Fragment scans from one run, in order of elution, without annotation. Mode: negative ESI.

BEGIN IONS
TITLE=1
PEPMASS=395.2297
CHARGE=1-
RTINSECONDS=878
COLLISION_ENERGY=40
59.014 100
335.209 8
END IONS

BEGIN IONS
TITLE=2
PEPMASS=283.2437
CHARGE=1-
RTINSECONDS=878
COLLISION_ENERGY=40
65.040 1
67.055 1
69.034 1
93.071 1
105.071 1
107.087 3
115.056 1
117.071 2
119.086 1
133.102 1
177.165 1
191.181 2
229.197 3
283.241 100
END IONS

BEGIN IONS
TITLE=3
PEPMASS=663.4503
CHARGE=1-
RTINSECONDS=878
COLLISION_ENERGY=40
59.014 10
283.243 42
302.288 14
327.234 100
424.441 7
END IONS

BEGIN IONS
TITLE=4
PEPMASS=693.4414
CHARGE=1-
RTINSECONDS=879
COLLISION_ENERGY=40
59.014 6
119.981 5
120.977 33
138.988 11
283.244 24
302.290 6
327.234 46
365.200 100
END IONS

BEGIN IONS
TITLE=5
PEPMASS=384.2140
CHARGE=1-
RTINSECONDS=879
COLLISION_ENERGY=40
59.014 100
60.017 14
61.018 4
98.956 5
302.306 6
324.193 9
END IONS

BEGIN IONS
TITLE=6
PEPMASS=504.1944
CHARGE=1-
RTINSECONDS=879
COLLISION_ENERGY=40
59.014 100
71.006 13
77.938 15
170.868 15
176.020 33
232.206 18
279.234 81
283.242 22
302.274 27
302.310 30
327.233 46
328.237 22
504.199 99
END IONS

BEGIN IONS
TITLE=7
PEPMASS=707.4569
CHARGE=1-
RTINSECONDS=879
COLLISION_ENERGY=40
102.913 18
134.993 100
140.163 22
153.004 38
268.811 23
283.245 30
286.166 20
327.233 90
365.202 48
379.217 97
END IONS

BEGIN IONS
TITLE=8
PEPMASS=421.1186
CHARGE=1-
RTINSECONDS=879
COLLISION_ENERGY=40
99.926 9
177.903 7
233.912 19
234.920 12
235.892 4
236.862 13
236.899 4
237.870 22
246.920 6
251.922 25
261.944 12
339.199 8
406.092 8
421.118 100
END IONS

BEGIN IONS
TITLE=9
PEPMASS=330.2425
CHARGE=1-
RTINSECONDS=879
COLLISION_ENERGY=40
59.014 13
61.018 7
98.852 4
129.900 4
133.990 4
206.934 4
223.169 4
284.248 18
285.252 12
286.255 37
302.300 15
330.243 100
END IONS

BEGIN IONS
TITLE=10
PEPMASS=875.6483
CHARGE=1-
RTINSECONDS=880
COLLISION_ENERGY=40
78.959 8
85.970 6
101.124 8
204.907 6
270.009 7
283.243 40
300.835 7
302.277 24
302.319 14
327.233 100
565.763 8
END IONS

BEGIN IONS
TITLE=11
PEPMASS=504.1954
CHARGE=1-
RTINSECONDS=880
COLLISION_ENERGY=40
59.014 41
78.959 30
84.943 22
176.020 42
279.234 44
283.244 23
327.233 30
504.203 100
END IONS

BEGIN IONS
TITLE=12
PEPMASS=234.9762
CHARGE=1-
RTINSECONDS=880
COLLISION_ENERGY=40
59.014 100
207.953 5
END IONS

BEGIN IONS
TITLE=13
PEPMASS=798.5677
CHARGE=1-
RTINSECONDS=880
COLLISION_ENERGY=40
78.959 8
255.234 100
259.244 6
303.233 77
480.310 60
END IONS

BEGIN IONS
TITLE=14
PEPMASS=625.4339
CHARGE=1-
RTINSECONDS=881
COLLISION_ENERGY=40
259.244 5
303.233 100
381.159 10
END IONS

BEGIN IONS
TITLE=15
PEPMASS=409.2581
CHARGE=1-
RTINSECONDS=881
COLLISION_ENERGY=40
59.014 50
78.959 41
105.018 53
152.996 81
200.892 5
259.243 6
283.244 10
302.268 5
302.304 5
303.233 100
304.236 11
327.230 23
349.225 5
352.242 6
END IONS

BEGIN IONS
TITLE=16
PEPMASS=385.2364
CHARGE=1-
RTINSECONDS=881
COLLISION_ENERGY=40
59.014 32
259.244 7
303.233 100
385.237 26
END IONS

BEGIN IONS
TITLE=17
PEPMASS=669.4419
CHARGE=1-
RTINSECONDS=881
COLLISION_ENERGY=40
119.981 5
120.977 42
138.988 8
302.298 9
303.233 43
364.205 5
365.200 100
END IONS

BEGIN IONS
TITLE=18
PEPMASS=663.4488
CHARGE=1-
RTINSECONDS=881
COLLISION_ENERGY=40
93.947 86
113.986 100
114.970 92
318.665 94
END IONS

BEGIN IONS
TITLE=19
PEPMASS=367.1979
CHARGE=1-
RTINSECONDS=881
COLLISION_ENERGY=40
59.940 22
97.862 21
101.138 26
120.978 35
168.850 22
225.060 31
239.076 85
253.091 72
302.288 100
END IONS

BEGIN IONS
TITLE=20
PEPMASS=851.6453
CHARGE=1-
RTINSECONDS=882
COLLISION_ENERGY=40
259.244 5
303.233 100
485.281 4
END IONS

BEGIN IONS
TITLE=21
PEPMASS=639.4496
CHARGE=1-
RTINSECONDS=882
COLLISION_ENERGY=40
59.014 5
101.024 7
259.243 6
302.299 5
303.233 100
363.149 14
395.176 42
END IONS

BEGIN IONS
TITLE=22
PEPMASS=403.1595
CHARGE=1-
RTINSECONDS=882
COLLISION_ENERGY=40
99.926 100
115.921 50
116.929 64
399.125 4
403.159 33
END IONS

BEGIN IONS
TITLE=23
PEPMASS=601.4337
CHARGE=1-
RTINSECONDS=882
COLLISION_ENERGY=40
279.234 100
END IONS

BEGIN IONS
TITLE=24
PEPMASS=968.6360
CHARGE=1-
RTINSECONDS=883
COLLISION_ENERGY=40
302.300 14
303.234 20
518.789 5
556.788 6
610.105 5
866.331 6
968.636 100
END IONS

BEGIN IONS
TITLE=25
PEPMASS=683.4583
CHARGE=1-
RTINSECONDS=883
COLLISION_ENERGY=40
78.959 18
134.993 79
153.004 27
259.244 13
297.114 17
302.293 60
303.234 100
347.190 21
365.201 46
379.217 91
661.428 15
END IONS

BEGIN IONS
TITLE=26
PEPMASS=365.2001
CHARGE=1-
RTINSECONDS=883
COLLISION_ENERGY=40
76.097 4
119.981 6
120.977 100
138.988 27
166.943 5
291.096 5
302.293 23
365.197 24
END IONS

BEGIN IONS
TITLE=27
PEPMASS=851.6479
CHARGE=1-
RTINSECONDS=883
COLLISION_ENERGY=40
59.014 4
259.244 6
302.300 6
303.234 100
485.282 5
607.366 5
END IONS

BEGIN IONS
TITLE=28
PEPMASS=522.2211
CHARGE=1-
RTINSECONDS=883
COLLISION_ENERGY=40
78.959 44
96.970 7
116.929 4
131.014 5
152.996 100
171.007 6
277.998 8
302.270 10
302.311 11
391.196 16
409.208 8
435.253 37
504.212 43
END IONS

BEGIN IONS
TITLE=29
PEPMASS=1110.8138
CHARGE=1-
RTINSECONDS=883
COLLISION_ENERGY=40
78.960 7
281.249 28
302.300 6
303.233 100
485.279 5
506.324 5
792.557 56
919.060 4
941.780 5
966.844 5
END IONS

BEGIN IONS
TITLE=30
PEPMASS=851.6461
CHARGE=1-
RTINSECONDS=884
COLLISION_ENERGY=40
78.959 4
259.241 4
302.285 14
303.233 100
485.280 4
607.370 5
END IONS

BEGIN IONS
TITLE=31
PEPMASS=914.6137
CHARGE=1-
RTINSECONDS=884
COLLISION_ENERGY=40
78.959 17
101.025 100
124.167 9
241.010 9
255.234 39
302.283 41
303.233 80
480.310 18
524.581 9
564.330 29
585.257 9
596.356 35
597.793 9
795.389 11
END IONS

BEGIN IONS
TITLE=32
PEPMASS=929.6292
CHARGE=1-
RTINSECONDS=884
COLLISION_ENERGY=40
78.959 11
115.040 32
255.234 9
303.233 46
304.237 17
352.141 6
363.151 40
365.127 8
381.161 100
579.352 12
610.373 9
611.375 8
625.380 99
730.288 7
END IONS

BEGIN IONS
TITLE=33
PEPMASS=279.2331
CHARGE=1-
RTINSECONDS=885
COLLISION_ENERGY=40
279.161 1
279.233 100
279.311 1
279.324 1
END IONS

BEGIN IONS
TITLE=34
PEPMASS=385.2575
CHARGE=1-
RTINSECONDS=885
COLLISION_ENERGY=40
59.014 49
105.017 84
129.900 12
185.843 9
279.234 59
303.234 100
END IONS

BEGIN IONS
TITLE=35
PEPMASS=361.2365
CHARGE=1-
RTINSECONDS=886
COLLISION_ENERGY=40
59.014 17
279.234 100
361.238 26
END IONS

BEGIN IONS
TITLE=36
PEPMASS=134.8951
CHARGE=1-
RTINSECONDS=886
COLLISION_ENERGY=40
99.926 6
120.977 1
134.895 100
END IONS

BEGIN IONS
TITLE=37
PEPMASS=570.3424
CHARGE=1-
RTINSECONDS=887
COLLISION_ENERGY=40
64.037 10
78.959 100
98.881 11
116.929 20
125.001 15
152.997 99
181.892 14
255.234 62
263.918 11
302.286 24
409.236 89
435.250 15
483.253 15
END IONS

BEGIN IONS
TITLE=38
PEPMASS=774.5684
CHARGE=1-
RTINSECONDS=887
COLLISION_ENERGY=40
78.959 26
224.070 6
255.234 100
279.233 97
302.275 8
302.315 8
480.310 100
END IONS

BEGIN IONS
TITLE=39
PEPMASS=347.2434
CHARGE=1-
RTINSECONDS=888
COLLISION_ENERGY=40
59.014 35
80.965 100
267.931 8
317.215 8
END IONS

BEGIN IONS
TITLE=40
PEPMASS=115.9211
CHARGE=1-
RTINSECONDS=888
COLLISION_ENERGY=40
99.926 39
115.921 100
END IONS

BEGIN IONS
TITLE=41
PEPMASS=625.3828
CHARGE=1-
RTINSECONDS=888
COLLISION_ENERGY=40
152.996 5
210.957 7
363.150 31
365.128 9
381.160 100
625.385 20
END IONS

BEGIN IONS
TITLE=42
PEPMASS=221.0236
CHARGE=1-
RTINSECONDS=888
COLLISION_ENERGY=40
79.882 2
89.003 12
131.062 2
138.903 2
156.008 2
156.998 2
221.024 100
END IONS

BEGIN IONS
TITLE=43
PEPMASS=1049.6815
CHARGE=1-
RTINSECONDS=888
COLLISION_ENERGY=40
78.959 15
224.070 8
255.234 100
302.293 5
480.310 98
END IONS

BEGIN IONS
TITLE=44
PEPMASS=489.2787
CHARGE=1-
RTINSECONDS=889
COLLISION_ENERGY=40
267.080 7
283.111 100
300.077 4
END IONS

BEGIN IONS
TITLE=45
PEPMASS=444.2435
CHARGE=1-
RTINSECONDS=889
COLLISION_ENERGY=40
59.014 6
116.928 4
136.091 3
217.811 5
228.900 4
302.274 4
302.308 5
312.690 4
383.653 4
444.245 100
END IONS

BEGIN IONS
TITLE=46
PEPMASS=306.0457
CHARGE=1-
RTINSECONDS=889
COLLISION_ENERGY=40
57.982 21
59.074 21
174.024 95
175.020 73
202.176 22
288.037 100
297.039 26
302.296 61
END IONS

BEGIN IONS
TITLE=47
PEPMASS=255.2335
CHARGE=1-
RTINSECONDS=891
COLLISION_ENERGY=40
255.153 1
255.233 100
255.285 1
255.297 1
END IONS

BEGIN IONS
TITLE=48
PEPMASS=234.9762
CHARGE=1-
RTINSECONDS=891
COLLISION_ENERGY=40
59.014 100
207.952 5
END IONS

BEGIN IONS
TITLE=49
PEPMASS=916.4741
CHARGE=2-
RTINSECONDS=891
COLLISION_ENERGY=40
136.345 5
281.253 5
281.888 4
283.265 11
290.089 19
302.278 7
390.929 5
792.041 5
842.583 10
916.477 100
1250.841 6
1542.846 11
1543.861 8
1561.030 5
END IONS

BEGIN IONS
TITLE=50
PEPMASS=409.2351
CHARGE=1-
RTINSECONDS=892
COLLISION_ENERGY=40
59.014 12
78.959 59
96.970 5
152.996 100
409.238 20
END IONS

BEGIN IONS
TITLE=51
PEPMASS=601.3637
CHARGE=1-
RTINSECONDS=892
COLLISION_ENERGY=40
79.958 10
95.953 3
96.960 49
99.926 10
200.860 17
302.303 15
348.669 4
357.226 6
460.806 4
601.364 100
END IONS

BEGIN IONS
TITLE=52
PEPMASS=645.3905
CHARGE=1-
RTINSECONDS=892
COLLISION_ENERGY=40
54.990 5
78.959 7
79.958 7
80.090 5
96.961 50
131.867 5
220.839 5
255.234 9
302.274 12
302.314 11
389.468 7
401.235 7
645.391 100
END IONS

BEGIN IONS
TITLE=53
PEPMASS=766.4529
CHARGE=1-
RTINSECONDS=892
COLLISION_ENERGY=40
78.959 88
106.059 32
109.066 88
152.859 31
153.057 32
168.043 37
171.069 39
255.234 100
281.251 46
288.738 33
342.656 34
422.669 34
674.401 67
692.405 42
END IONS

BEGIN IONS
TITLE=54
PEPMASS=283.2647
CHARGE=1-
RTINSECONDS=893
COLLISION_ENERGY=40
267.081 1
283.265 100
END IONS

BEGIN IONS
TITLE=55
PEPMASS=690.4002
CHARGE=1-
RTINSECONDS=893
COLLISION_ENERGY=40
59.014 29
78.959 69
96.960 30
105.039 23
255.233 77
281.249 100
302.291 50
480.310 53
500.965 23
506.331 31
548.288 25
616.310 25
690.404 84
END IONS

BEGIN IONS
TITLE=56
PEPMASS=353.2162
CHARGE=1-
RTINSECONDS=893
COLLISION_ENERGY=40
75.006 3
88.041 13
183.012 47
255.233 5
302.302 7
353.217 100
END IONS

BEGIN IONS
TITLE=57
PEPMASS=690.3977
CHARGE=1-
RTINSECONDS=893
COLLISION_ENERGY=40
78.959 96
103.861 22
109.067 29
255.233 76
281.249 81
295.998 23
302.281 65
480.306 63
506.327 26
606.295 24
690.403 100
END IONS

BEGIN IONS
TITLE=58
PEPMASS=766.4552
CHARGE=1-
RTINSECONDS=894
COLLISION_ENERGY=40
78.959 57
109.066 30
126.978 24
166.070 23
255.234 51
302.268 42
302.310 100
303.233 59
445.147 26
447.098 25
END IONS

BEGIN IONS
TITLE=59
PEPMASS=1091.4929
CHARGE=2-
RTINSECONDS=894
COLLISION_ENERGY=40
221.866 10
290.088 32
403.735 14
432.342 10
1091.486 100
1610.499 12
END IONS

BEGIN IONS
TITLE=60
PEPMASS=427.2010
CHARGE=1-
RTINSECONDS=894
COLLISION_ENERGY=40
56.030 4
143.855 5
154.948 19
168.964 53
182.979 100
302.276 6
302.311 7
341.819 5
363.149 7
395.177 25
404.758 5
409.192 6
427.200 30
END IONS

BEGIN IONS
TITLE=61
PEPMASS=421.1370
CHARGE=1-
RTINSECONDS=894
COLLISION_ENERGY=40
60.974 4
115.921 46
116.929 100
125.985 5
133.009 6
177.017 6
180.891 63
302.303 13
341.182 9
397.677 5
421.135 13
END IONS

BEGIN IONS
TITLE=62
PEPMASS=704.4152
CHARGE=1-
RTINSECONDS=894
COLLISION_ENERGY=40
59.014 34
69.035 85
78.959 76
106.000 33
156.121 34
167.072 53
255.234 100
281.252 38
313.799 32
346.664 44
377.949 33
480.308 45
630.380 70
663.024 35
END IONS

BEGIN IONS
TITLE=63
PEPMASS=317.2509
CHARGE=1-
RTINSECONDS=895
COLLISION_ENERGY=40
95.861 22
116.929 42
148.875 25
253.724 26
255.777 36
302.299 51
307.053 26
317.248 100
END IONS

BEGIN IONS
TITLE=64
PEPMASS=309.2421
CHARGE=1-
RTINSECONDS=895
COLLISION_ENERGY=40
255.234 100
295.227 13
309.242 11
END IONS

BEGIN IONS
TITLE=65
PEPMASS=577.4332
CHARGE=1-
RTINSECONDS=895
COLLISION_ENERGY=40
149.129 4
255.234 100
302.304 8
426.360 4
END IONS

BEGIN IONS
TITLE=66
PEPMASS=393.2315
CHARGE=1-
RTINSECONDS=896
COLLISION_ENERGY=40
149.009 100
165.005 8
167.020 21
287.151 7
302.294 5
303.183 30
319.177 8
361.206 27
379.216 77
393.233 76
END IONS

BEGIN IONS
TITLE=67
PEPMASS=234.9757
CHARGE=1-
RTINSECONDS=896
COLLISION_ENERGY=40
59.014 100
207.953 4
END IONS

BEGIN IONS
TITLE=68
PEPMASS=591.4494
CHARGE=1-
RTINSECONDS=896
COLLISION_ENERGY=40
255.234 100
END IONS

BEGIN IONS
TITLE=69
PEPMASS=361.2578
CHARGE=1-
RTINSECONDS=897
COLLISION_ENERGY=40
104.021 8
105.018 100
156.021 4
255.234 57
302.296 15
END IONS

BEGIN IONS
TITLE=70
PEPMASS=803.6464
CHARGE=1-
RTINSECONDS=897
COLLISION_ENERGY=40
255.234 100
END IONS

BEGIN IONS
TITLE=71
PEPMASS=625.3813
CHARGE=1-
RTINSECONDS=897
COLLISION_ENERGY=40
210.957 8
363.150 39
365.129 10
381.160 100
625.381 20
END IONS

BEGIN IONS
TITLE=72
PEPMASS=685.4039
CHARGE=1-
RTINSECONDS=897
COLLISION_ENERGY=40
78.959 7
129.892 8
174.912 6
302.300 15
363.150 37
365.128 11
381.160 100
423.114 7
441.125 14
459.139 8
625.379 61
END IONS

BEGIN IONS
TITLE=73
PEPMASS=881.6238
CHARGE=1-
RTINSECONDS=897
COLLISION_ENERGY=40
78.960 5
210.957 7
255.234 8
302.278 5
363.150 39
365.128 7
381.160 100
625.383 81
END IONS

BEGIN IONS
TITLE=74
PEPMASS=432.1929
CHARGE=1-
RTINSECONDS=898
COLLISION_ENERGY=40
59.014 57
60.081 4
75.930 3
129.901 4
176.020 16
255.233 69
256.237 21
361.182 4
405.170 4
432.194 100
END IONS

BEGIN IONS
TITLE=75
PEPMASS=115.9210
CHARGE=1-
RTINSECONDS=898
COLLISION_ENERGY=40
99.926 38
115.921 100
END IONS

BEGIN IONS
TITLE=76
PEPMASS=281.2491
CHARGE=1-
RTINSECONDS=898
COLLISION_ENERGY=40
281.151 1
281.249 100
281.325 1
END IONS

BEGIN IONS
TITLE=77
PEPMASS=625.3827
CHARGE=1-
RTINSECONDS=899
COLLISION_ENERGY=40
210.957 6
363.149 30
365.127 8
381.160 100
625.383 20
END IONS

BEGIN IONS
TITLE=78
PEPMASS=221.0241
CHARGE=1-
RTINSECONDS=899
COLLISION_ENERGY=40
89.003 12
221.024 100
END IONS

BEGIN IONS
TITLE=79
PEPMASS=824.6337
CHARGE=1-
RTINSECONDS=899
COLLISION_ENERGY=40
78.959 17
255.233 93
256.239 9
287.969 8
524.607 7
544.209 7
824.631 100
END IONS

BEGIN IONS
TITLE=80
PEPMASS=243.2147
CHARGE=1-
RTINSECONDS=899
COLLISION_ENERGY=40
140.931 3
141.929 11
142.926 18
175.196 2
227.185 10
243.216 100
END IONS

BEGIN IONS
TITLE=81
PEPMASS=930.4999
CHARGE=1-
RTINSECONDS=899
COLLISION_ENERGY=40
78.959 100
152.997 63
283.265 40
429.775 11
668.655 15
843.464 39
END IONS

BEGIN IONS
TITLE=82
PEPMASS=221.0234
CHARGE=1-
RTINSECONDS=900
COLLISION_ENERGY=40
87.007 3
89.003 12
137.833 1
168.082 1
177.016 4
203.013 2
221.024 100
END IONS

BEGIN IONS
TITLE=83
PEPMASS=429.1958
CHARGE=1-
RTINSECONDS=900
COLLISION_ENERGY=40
99.926 4
100.934 5
115.921 100
116.929 6
172.955 5
429.196 6
END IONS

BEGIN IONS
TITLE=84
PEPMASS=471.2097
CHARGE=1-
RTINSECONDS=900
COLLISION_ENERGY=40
208.977 69
210.956 37
212.935 11
226.987 100
302.279 7
363.149 31
365.127 11
381.160 92
455.178 8
471.211 31
END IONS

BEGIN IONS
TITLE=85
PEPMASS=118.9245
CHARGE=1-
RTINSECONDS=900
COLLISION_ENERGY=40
80.962 1
99.926 2
101.924 7
101.931 2
102.931 1
118.925 100
END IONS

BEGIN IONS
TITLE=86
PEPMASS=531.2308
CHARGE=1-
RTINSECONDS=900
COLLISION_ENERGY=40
149.117 23
175.021 100
302.271 52
302.310 33
381.161 33
END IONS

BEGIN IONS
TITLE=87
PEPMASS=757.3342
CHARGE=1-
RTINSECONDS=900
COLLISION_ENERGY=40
115.921 100
129.897 18
130.945 44
144.001 15
END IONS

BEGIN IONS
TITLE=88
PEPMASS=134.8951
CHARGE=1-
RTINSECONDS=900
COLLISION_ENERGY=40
93.035 1
99.926 5
134.895 100
END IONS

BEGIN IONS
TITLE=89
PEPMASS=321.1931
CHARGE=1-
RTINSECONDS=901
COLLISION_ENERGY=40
74.991 4
76.970 48
94.981 12
96.960 4
129.903 2
134.994 5
136.973 3
150.989 10
152.968 4
224.108 2
287.150 5
303.182 45
305.162 6
321.192 100
END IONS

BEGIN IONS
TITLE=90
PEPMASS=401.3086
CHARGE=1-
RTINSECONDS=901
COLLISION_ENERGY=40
131.053 23
255.234 100
256.237 6
302.287 7
401.309 9
END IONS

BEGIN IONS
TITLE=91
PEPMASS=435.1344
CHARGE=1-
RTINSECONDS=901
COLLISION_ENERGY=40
78.959 39
99.926 6
109.049 5
115.921 8
130.944 5
152.996 59
233.911 13
235.890 6
236.862 10
237.869 28
255.234 6
265.939 18
405.123 12
435.135 100
END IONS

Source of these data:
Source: Mus musculus
Instrument: Thermo Q Exactive HF hybrid Orbitrap
Material: anterior cingulate cortex
Genotype: wild type
Strain: FVB129 (wild-type control for FMR1)
Sample: sample source: Anterior Cingulate Cortex; treatment: WT; chromatography: Reversed phase; Thermo Hypersil GOLD aQ (100 x 2.1mm,1.9um)
Dataset: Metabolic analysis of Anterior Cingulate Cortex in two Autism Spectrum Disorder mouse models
